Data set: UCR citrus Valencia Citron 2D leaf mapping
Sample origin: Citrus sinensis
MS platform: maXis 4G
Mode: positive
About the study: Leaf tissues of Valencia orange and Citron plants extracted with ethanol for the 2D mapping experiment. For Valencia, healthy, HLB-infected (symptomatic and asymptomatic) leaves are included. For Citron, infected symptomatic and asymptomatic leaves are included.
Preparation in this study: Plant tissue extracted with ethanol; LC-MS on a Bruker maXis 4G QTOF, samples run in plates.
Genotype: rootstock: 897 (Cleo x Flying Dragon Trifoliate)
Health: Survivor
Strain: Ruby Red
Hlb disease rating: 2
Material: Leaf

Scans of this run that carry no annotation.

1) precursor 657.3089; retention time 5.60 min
      mass  Intensity
=====================
  129.0543         38
  187.0921         26
  227.0902         58
  227.1283         41
  245.1421         60
  267.1220         65
  288.9255         38
  327.0232         30
  337.1067         49
  413.1783        202
  447.4080         28
  453.2152        182
  514.8925         28
  517.8025         27
  522.8633         27
  594.7465         36
  649.1401         30
  657.3118        999

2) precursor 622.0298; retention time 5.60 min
      mass  Intensity
=====================
   95.0820         48
  133.9623         54
  155.0023         56
  181.0999         60
  182.9700         44
  187.1001        124
  226.9561         44
  238.9762         48
  246.9203         42
  293.1509         68
  333.1122         44
  374.9560         50
  413.9709         70
  416.8938         48
  521.0310         68
  554.9969         50
  619.3192         72
  622.0307        999

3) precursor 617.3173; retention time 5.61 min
      mass  Intensity
=====================
   83.0465        143
  163.0332        115
  169.0883        266
  181.9584        103
  187.0938        365
  227.1261        230
  245.1396        222
  287.9396        111
  337.1038        155
  373.1460         99
  373.1836        147
  395.9732        131
  481.9496        119
  548.8304        123
  559.2613        123
  559.2775        135
  577.8078        119
  617.3139        999

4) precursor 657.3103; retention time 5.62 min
      mass  Intensity
=====================
  129.0537         36
  187.0953         79
  227.0922        109
  245.1023         80
  245.1340         72
  246.1435         83
  267.1152         54
  297.1256         38
  356.1250         34
  366.8673         38
  413.1752        118
  453.2147        174
  454.1786         50
  578.9803         42
  600.2723         39
  616.2881         39
  618.3507         36
  657.3105        999

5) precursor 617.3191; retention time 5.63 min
      mass  Intensity
=====================
  111.0372        136
  112.0467         87
  129.0520        195
  187.0980        191
  227.1194        174
  245.1354        289
  269.9455        146
  273.1555         90
  337.1037        129
  346.9396         87
  355.1510         87
  371.9650        118
  373.1844        223
  455.9796         94
  489.5822         87
  559.1684         87
  559.2827         97
  617.3148        999

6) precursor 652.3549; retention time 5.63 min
      mass  Intensity
=====================
  111.0453        110
  170.0869         86
  187.0975        315
  227.1261        149
  245.1390        893
  337.1012        999
  337.1364        176
  338.1130        302
  373.1913        362
  413.1821        222
  442.9487        106
  445.0140        106
  559.2682        173
  560.2856        143
  594.7975         86
  617.3240        488
  618.3185        329
  652.3597        305

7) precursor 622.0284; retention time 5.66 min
      mass  Intensity
=====================
   81.0292         82
  189.1188         65
  222.9130         65
  227.9380         79
  268.9206         86
  306.0825         74
  330.9139         72
  332.9286         65
  352.0300         65
  395.1068        274
  411.9745         65
  424.8954         79
  448.8979         65
  463.2849         65
  474.0087         70
  477.9867        125
  537.0166         89
  622.0327        999

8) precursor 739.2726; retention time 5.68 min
      mass  Intensity
=====================
  214.0231         32
  215.0311         26
  365.0649        140
  366.0682         42
  367.0851         28
  367.1513        381
  368.1531         79
  380.0828         50
  395.1113        999
  396.1137        206
  397.1174         36
  413.1229         22

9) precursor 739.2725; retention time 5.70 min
      mass  Intensity
=====================
  215.0300         46
  233.0477         28
  365.0639        193
  366.0670         41
  367.0743         28
  367.1539        281
  368.1470         55
  369.1520         35
  380.0876        135
  381.0896         23
  395.1107        999
  396.1092        195
  397.1200         31
  413.1189         41
  429.2190         20

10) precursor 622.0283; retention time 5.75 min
      mass  Intensity
=====================
  181.9593         42
  243.9419         44
  269.9030         54
  288.9299         98
  317.9814         48
  324.9528         44
  327.9567         52
  332.3519         73
  350.8723         50
  352.0294         52
  393.9715        110
  395.9779         46
  411.9852         48
  456.7765         60
  478.0018        129
  558.9894         48
  573.2067         46
  622.0292        999

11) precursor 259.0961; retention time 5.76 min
      mass  Intensity
=====================
  116.0021        109
  171.0835         62
  177.0576         66
  189.0508         93
  201.0468        101
  215.0731         78
  215.9958         62
  216.8998         78
  218.9421         89
  227.0641        175
  228.0728         82
  229.0524        416
  229.0840         82
  237.0158        101
  243.0620        105
  244.0757        159
  254.9670         93
  259.0952        999

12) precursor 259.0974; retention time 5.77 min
      mass  Intensity
=====================
  131.0913         54
  145.0676         31
  160.0804         36
  177.0620         31
  198.9263         32
  201.0536        111
  203.0404         46
  205.1740         35
  217.0772         46
  226.0632         39
  227.0725        191
  229.0512        502
  230.0540         83
  243.0637         94
  244.0723         42
  245.0715         33
  252.9615         54
  259.0988        999

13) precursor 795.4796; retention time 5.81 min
      mass  Intensity
=====================
  120.0825         95
  247.1136         49
  281.0564         60
  281.0794         82
  307.1974         75
  331.1691         60
  359.1628         94
  456.2306        123
  472.2502         61
  541.3157        150
  542.3174        125
  569.3096        153
  654.4003         83
  682.4011        174
  684.4075         49
  699.4418         49
  767.4774        152
  795.4730        999

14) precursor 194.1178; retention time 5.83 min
      mass  Intensity
=====================
  111.0432         84
  121.1039         75
  133.0847         62
  135.0401        287
  153.0671         88
  161.0418        155
  170.0386        115
  182.0492         97
  183.0006         80
  194.1194        999

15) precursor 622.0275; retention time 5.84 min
      mass  Intensity
=====================
  140.0575         55
  206.9552         49
  245.1939         63
  245.9316         43
  267.9448         70
  288.9403         49
  291.9360        109
  334.1275         43
  337.1111         71
  372.9490         38
  392.9011         54
  424.9207         59
  450.8091         46
  455.9881         78
  477.9862         59
  540.0016        106
  558.0114         67
  622.0295        999

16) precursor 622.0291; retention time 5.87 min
      mass  Intensity
=====================
  151.0336         52
  185.9868         56
  186.9919         54
  226.9713         70
  246.9151         64
  287.9488        135
  331.9546        158
  337.1009         52
  369.8590         50
  396.8943         50
  450.2658         81
  476.0007        100
  540.0165         73
  552.8240         60
  554.8307         62
  558.0192         70
  597.3295         60
  622.0284        999

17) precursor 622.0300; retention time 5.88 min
      mass  Intensity
=====================
  168.9750         72
  215.8875         86
  269.9401        115
  290.9356         67
  333.0054         72
  337.1479         62
  342.9107         98
  349.9609         79
  359.1022         57
  391.9640         84
  393.9569         88
  466.8620         69
  499.1570         84
  540.0016        136
  553.0090         57
  573.1741         67
  574.0421         67
  622.0296        999

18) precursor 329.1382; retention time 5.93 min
      mass  Intensity
=====================
   83.0252        103
   85.0658        199
  143.0852         88
  149.0595        693
  164.0796         88
  174.8998        107
  175.0419        211
  178.9909         92
  181.0671         80
  187.1086        123
  194.9660        111
  227.0705        518
  245.0831        999
  246.0826        175
  304.8769         84
  307.9307         92
  327.1650        362
  329.1426        617

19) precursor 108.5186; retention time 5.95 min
      mass  Intensity
=====================
   87.0033         67
   96.0089        134
   97.5138        174
   98.5125        999

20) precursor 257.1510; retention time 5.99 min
      mass  Intensity
=====================
  190.0569        107
  202.0303         71
  205.0627         51
  217.0509        111
  219.0746        107
  221.1938         79
  229.0522        138
  230.0372         87
  233.0464        107
  246.9685         75
  257.1515        999

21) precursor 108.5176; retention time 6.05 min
      mass  Intensity
=====================
   86.0085        759
   87.0091        999
   96.0106        579
   99.9484        320

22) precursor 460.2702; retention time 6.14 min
      mass  Intensity
=====================
   85.8966        148
  103.0375         84
  119.0867        999
  133.0678        120
  135.0826        300
  136.0833        108
  181.0506        104
  199.0604        100
  226.9513         80
  281.1260         92
  339.2232         88
  362.8917         84
  415.0251         92
  415.2086        408
  416.2134        156
  417.1296        212
  417.2133        116
  460.2704        304

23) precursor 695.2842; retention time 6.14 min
      mass  Intensity
=====================
  185.0078         53
  210.8834         49
  250.0651         57
  253.9594         61
  268.9555         55
  326.8479         49
  336.8689         53
  337.1392         90
  339.2150         55
  378.3049         49
  385.1628         53
  437.1959        999
  438.2040        279
  439.1924        102
  493.9930         61
  503.0774         53
  590.3878         69
  599.0392         55

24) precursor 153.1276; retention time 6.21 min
      mass  Intensity
=====================
   79.0519         30
   81.0718         42
   93.0669         45
   99.0418         74
  108.9572         42
  131.9764         30
  135.1138        138
  136.1178         42
  143.9723         55
  150.0222         40
  153.1299        999

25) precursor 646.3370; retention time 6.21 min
      mass  Intensity
=====================
  107.0843         25
  135.1164        138
  153.1285        270
  163.0390        555
  164.0431         39
  175.0447         30
  185.0224         67
  201.0581         25
  203.0717         25
  213.0550         44
  215.0771         26
  297.1483        391
  298.1477         87
  315.1583        206
  316.1692         71
  332.1830        117
  335.1277        161
  337.1411        999

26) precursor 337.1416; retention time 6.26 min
      mass  Intensity
=====================
  119.0746        106
  149.1364         72
  185.0190         62
  199.0418         58
  204.0377         68
  236.8797        109
  236.9913         62
  242.0829         65
  256.9335        106
  291.1378        106
  295.0515         51
  313.2079        103
  324.9016         75
  335.0927         65
  335.1134         92
  335.1942         75
  335.2594        407
  337.1368        999

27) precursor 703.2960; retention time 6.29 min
      mass  Intensity
=====================
  135.1138         49
  211.0682         79
  371.1127        193
  372.1205         51
  389.1284         67
  469.1620         57
  483.1629         85
  497.1767        103
  499.1907         51
  538.3142         56
  558.2168         72
  657.2604         90
  658.2675        256
  659.2592         84
  687.2932         55
  699.3589         61
  700.3495         87
  703.2983        999

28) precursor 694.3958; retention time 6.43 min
      mass  Intensity
=====================
   81.0674        106
  121.1050        139
  131.0870        130
  163.1541        122
  243.2127        147
  261.2220        738
  353.2333        171
  353.2708        999
  354.2789        253
  367.0246        151
  406.2809        143
  621.0851         98
  624.7469        102
  632.7158        110
  638.0510        118
  658.0399        102
  677.3437         98
  691.0770        102

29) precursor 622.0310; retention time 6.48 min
      mass  Intensity
=====================
  204.9612         68
  225.9364         64
  243.9429         66
  245.9361        112
  247.9275         59
  269.9408         77
  287.9442         61
  289.9426        101
  318.2808         70
  330.9374         59
  331.9585         94
  351.9656        110
  393.9753        123
  413.9781         75
  452.2106         61
  540.0181         81
  575.3587         75
  622.0280        999

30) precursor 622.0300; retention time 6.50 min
      mass  Intensity
=====================
  167.0176         49
  189.0542         49
  210.9197         75
  211.9515         70
  247.9245         65
  269.0747         89
  278.9305         61
  291.9452         54
  305.2244         51
  312.9541         68
  393.9596         54
  455.9864        126
  525.1714         61
  539.9795         59
  559.9460         70
  560.6932         61
  599.1912         51
  622.0297        999

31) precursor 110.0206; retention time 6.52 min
      mass  Intensity
=====================
   87.0041        723
   88.9569        219
   96.0078        999
   98.0135        252
   99.0129        487
  105.0108        211
  106.0163        292

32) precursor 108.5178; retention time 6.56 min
      mass  Intensity
=====================
   87.0023         81
   92.6852         40
   97.5170        145
   98.5121        999

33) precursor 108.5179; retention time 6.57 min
      mass  Intensity
=====================
   77.9982        248
   83.0003        263
   87.0048        999
   96.0104        573
   97.0252        201

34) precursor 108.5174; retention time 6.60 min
      mass  Intensity
=====================
   87.0015        226
   95.0113         98
   96.0095         78
   98.5121        999

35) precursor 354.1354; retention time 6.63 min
      mass  Intensity
=====================
  135.0272         96
  241.9125         58
  242.0444         75
  283.0523         55
  284.0587        181
  286.0616         55
  288.9207        144
  292.9630         89
  298.0625         58
  306.0822         75
  309.9424         68
  313.0327         51
  323.0986         72
  324.0849         51
  331.2928        120
  334.1223         72
  349.0612        188
  354.1305        999

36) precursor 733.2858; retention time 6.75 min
      mass  Intensity
=====================
  120.9901         92
  135.1193         71
  197.0626         68
  281.0713         96
  323.0812         74
  337.0671        105
  338.8860         83
  339.0885        108
  343.0816         68
  377.1359        142
  401.0004        117
  401.1261        999
  402.1266        108
  419.1332        265
  420.1378        163
  451.0576         80
  573.7925         74
  599.1879         80

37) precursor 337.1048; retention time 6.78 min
      mass  Intensity
=====================
  119.0865         50
  127.0420         38
  135.0046         40
  215.0356         52
  248.7583         50
  270.9825         45
  271.1982         31
  292.9308         57
  330.8151         52
  331.2194         40
  335.0806         43
  335.1259        722
  335.1931         47
  337.1087        999

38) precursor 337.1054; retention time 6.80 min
      mass  Intensity
=====================
  159.0184         18
  179.0845         46
  188.9202         17
  198.1839         28
  205.0705         40
  219.0499         41
  257.0811         23
  276.9610         22
  279.1620         32
  307.9702         38
  331.1881         25
  335.0512         26
  335.1263        564
  335.2443         35
  337.1031        999

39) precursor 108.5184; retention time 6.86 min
      mass  Intensity
=====================
   77.9978        999
   86.0076        810
   87.0031        837
   96.0097        702
   98.0188        918

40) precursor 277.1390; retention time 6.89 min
      mass  Intensity
=====================
   95.0866         68
   97.0338         54
  120.0305         35
  121.0392         37
  131.0015         29
  147.0284         57
  147.0562         38
  149.0150        164
  156.0344        373
  158.9982         44
  165.0450         28
  167.0256         54
  177.0111         33
  179.0185         47
  191.0255         47
  217.0380         37
  218.0298         30
  277.1389        999

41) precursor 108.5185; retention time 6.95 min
      mass  Intensity
=====================
   86.0263        409
   87.0062        999
   96.0083        205
   98.0104        277

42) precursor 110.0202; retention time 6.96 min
      mass  Intensity
=====================
   81.0394        194
   82.0152        118
   87.0042        999
   88.0243        109
   90.9454        128
   96.0090        525
   97.0121        166
   98.0112        241
   99.0150        109
  105.0171        114
  107.0126        104

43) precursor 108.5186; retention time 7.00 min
      mass  Intensity
=====================
   87.0036        333
   89.4804        105
   96.0088        242
   97.5164        173
   98.5135        999
  106.5257         52

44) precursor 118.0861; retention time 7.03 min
      mass  Intensity
=====================
   90.3781        113
  118.0866        999

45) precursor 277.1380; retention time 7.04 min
      mass  Intensity
=====================
   77.0406         95
   81.0717        118
  119.0858        122
  133.1001         99
  135.1183         92
  148.1205         92
  156.0385        130
  190.0170         99
  200.0272         95
  203.9382         84
  209.0333         80
  213.9191         92
  215.0220         92
  234.9509        160
  251.8748         80
  271.0173         76
  275.1664        153
  277.1391        999

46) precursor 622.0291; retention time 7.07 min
      mass  Intensity
=====================
  209.9324         40
  219.0228         48
  228.9717         48
  247.9341         59
  283.0002         59
  287.9498         38
  290.0109         79
  334.1801         55
  393.9888         64
  477.9842         40
  516.8544         40
  527.0880         42
  540.0062        121
  548.7681         40
  563.7418         40
  577.0848         40
  618.2759         57
  622.0322        999

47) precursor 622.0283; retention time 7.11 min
      mass  Intensity
=====================
   99.0794         73
  125.9951         62
  169.1243         57
  185.9520         59
  245.9347         59
  270.9302         59
  289.8999         69
  290.9270         66
  311.9497         55
  327.0642         55
  396.9727         59
  479.2046         62
  481.9341         57
  502.2264         59
  558.0039        101
  579.2194         59
  610.2444         96
  622.0327        999

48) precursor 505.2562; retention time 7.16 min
      mass  Intensity
=====================
  107.0862         48
  135.0040         57
  138.9291         46
  145.0165         48
  156.0841         44
  195.0027        526
  203.8326         72
  217.0748         65
  222.9477         69
  236.0271         44
  277.0327         48
  311.2590        162
  312.2635         84
  336.9805         61
  399.3704         57
  447.8725         57
  503.2244         50
  505.2594        999

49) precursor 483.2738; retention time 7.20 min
      mass  Intensity
=====================
   91.0367         52
  135.1249         77
  155.0076         56
  159.0411         46
  182.1476         56
  247.0617         44
  248.8659         44
  259.9769         67
  276.9074         44
  288.9224         58
  311.2561        999
  312.2585        216
  314.2658        108
  354.0791         46
  370.8964        102
  412.0333         50
  443.0692         56
  481.2190         48

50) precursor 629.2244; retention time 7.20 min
      mass  Intensity
=====================
  440.1456        121
  441.1968         89
  443.1915         84
  467.1709        201
  468.1740         80
  470.1869        105
  481.1396         98
  496.1671         78
  541.2040        246
  542.2086         96
  569.2055        724
  570.2180        252
  571.2100        171
  597.1771         72
  597.2084         69
  601.2210         72
  603.2341         67
  629.2292        999

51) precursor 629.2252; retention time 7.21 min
      mass  Intensity
=====================
  441.1924        206
  442.1946        115
  467.1781        126
  468.1800        127
  469.1872        173
  481.1582         93
  495.1671         91
  496.1776        107
  541.2118        140
  542.2102        133
  569.2053        999
  570.2122        257
  571.2036        253
  597.1824        100
  597.2086        118
  598.1957        140
  601.2416        113
  629.2261        882

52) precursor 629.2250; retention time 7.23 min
      mass  Intensity
=====================
  131.0890         98
  441.1990        121
  453.1515        111
  454.1746        115
  458.1962        102
  467.1644        111
  499.1615        105
  513.2147        121
  541.2051        344
  542.2153        233
  543.2091        138
  569.2007        681
  570.2064        288
  571.1923        220
  574.2595        134
  582.0567         98
  601.2250        115
  629.2227        999

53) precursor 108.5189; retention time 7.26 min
      mass  Intensity
=====================
   87.0062        143
   89.5104        112
   94.9977         81
   96.0105        165
   97.4479         84
   97.5130         79
   97.6896         59
   98.5132        999

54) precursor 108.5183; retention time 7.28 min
      mass  Intensity
=====================
   77.9992        425
   86.0073        337
   87.0069        437
   96.0093        999
   98.0147        262
   99.0131        437

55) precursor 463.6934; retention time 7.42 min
      mass  Intensity
=====================
  130.0495        347
  177.0303        228
  183.0417        130
  217.1169         88
  236.1126         79
  259.0866         77
  282.0873         79
  285.0981        184
  335.2602        940
  336.2569        297
  383.1527         84
  383.6772         73
  399.1732         75
  426.1926        136
  433.4248         75
  455.1853        167
  455.6857        102
  463.6912        999

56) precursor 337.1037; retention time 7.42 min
      mass  Intensity
=====================
   90.9774         64
   95.0877        108
  159.0033         39
  163.0014         41
  164.0427         44
  271.9561         33
  285.0982         62
  298.9070         31
  315.1803         64
  320.9969         70
  330.9282         44
  331.2125         64
  335.2645         36
  337.1080        999

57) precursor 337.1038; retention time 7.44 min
      mass  Intensity
=====================
   79.0548         42
  108.0854         25
  163.0428         36
  172.0875         36
  182.8991         27
  183.1347         40
  205.0759         31
  243.0463         28
  295.2073         28
  296.9951         27
  318.8152         29
  319.1828         27
  319.2773         28
  333.0838         37
  335.1383         27
  335.2188         44
  335.2511         34
  337.1048        999

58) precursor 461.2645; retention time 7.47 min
      mass  Intensity
=====================
   79.0584         64
   81.0733        128
  113.1317         64
  121.0847         64
  127.0131         77
  154.9822         72
  155.0140        120
  170.9023         69
  183.0452        128
  201.0551         72
  319.1255         75
  324.8961         61
  335.2589        999
  336.2030         91
  336.2606        299
  372.9265         75
  426.0201        104
  428.0774         69

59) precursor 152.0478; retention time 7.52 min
      mass  Intensity
=====================
  102.9482         70
  110.0868        116
  128.0187        149
  141.9520        107
  152.0473        999

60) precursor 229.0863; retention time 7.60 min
      mass  Intensity
=====================
  145.0498         74
  155.0880         62
  159.0418         53
  163.9642         69
  167.0892         74
  173.0591        129
  175.0440        187
  176.0403         65
  181.9632         76
  186.9552        238
  187.0371        201
  187.0718         60
  187.9174         60
  201.0528         55
  204.9640        159
  214.0601         60
  218.0085         48
  229.0843        999

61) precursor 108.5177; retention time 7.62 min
      mass  Intensity
=====================
   87.0044        999
   96.0096        504
   97.0117        182
   98.0237        304

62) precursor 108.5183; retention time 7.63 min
      mass  Intensity
=====================
   87.0044        999
   90.9494        137
   95.0128        137
   96.0082        595

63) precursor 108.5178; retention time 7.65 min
      mass  Intensity
=====================
   87.0027        953
   94.9723        172
   96.0089        999
  105.0161        379

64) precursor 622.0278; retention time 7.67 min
      mass  Intensity
=====================
  172.9568         75
  247.9243         63
  274.9206         68
  287.8707         87
  288.9327        102
  295.2219         87
  321.8419         63
  332.9575        116
  393.9826         68
  413.9688         92
  448.2249         78
  455.9910        121
  457.0231         65
  477.9811         92
  496.0093         99
  540.0108        189
  586.3249         68
  622.0242        999

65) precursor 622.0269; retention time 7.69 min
      mass  Intensity
=====================
  186.2319         95
  212.9162         79
  216.2623         60
  264.9300         65
  269.9341        118
  289.9030         76
  293.8907         67
  333.9310         60
  337.1028         72
  347.9673         67
  349.0876         65
  393.9784        202
  477.9910        125
  540.0090        100
  578.0070         58
  608.4728         83
  609.8022         63
  622.0254        999

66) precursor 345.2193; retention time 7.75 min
      mass  Intensity
=====================
  105.0331         75
  120.9663        410
  155.0863         97
  163.0743        151
  179.0009         90
  204.9455         54
  210.9500         65
  212.8784         68
  233.0916        316
  249.2600         75
  278.8669         97
  295.0144         61
  315.2032         68
  315.9215         57
  321.0402         79
  327.1991         72
  329.1758         97
  345.2203        999

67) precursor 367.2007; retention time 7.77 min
      mass  Intensity
=====================
   98.9851        256
  124.9352        125
  125.0620         54
  148.1180         46
  176.9030         74
  194.0587         77
  211.1065         57
  224.9341         83
  255.0719        108
  286.0830        122
  293.1270         57
  296.1008         68
  312.8704         83
  338.2224         74
  348.3128         48
  365.1077         80
  365.1553         77
  367.2006        999

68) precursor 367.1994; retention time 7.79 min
      mass  Intensity
=====================
   98.8756        192
   98.9857        999
  124.9367        301
  136.9336        157
  158.9288        130
  173.9478        130
  211.0982        144
  241.9980        192
  255.0700        411
  262.8311        130
  270.1173        130
  275.1483        178
  303.1248        253
  330.1358        253
  345.2124        164
  357.3903        281
  365.1370        698
  365.1979        164

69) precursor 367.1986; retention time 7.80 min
      mass  Intensity
=====================
  101.0595        110
  116.9976         66
  124.9360         88
  160.9600         66
  176.9462         79
  255.0760        273
  275.1497        106
  298.1714         70
  303.1432        110
  327.1999        106
  365.1401        304
  367.1958        999

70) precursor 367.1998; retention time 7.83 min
      mass  Intensity
=====================
   98.9841        119
  104.9928         84
  124.9340         64
  161.8970         88
  211.1095         72
  222.1548        123
  255.0779         72
  256.0773         72
  261.0730        103
  266.9539         72
  295.1951         72
  309.0495         92
  311.3650         84
  323.1466         84
  325.0049         72
  329.1256         84
  365.1370         76
  367.1996        999

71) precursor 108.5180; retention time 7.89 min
      mass  Intensity
=====================
   77.9979        323
   87.0051        999
   87.0249        255
   95.0470        127
   96.0112        235
  105.0177        421

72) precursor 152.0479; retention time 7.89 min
      mass  Intensity
=====================
   83.0851        122
  110.9400         73
  112.0050         88
  125.0574        145
  128.0192        107
  129.0301         96
  133.9226         57
  138.0043        111
  152.0467        999

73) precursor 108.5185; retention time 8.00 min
      mass  Intensity
=====================
   87.0051        999
   96.0120        462
  104.0350        337
  105.0175        287

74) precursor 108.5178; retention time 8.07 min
      mass  Intensity
=====================
   87.0067        811
   96.0100        999
   98.0136        641
  105.0165        434
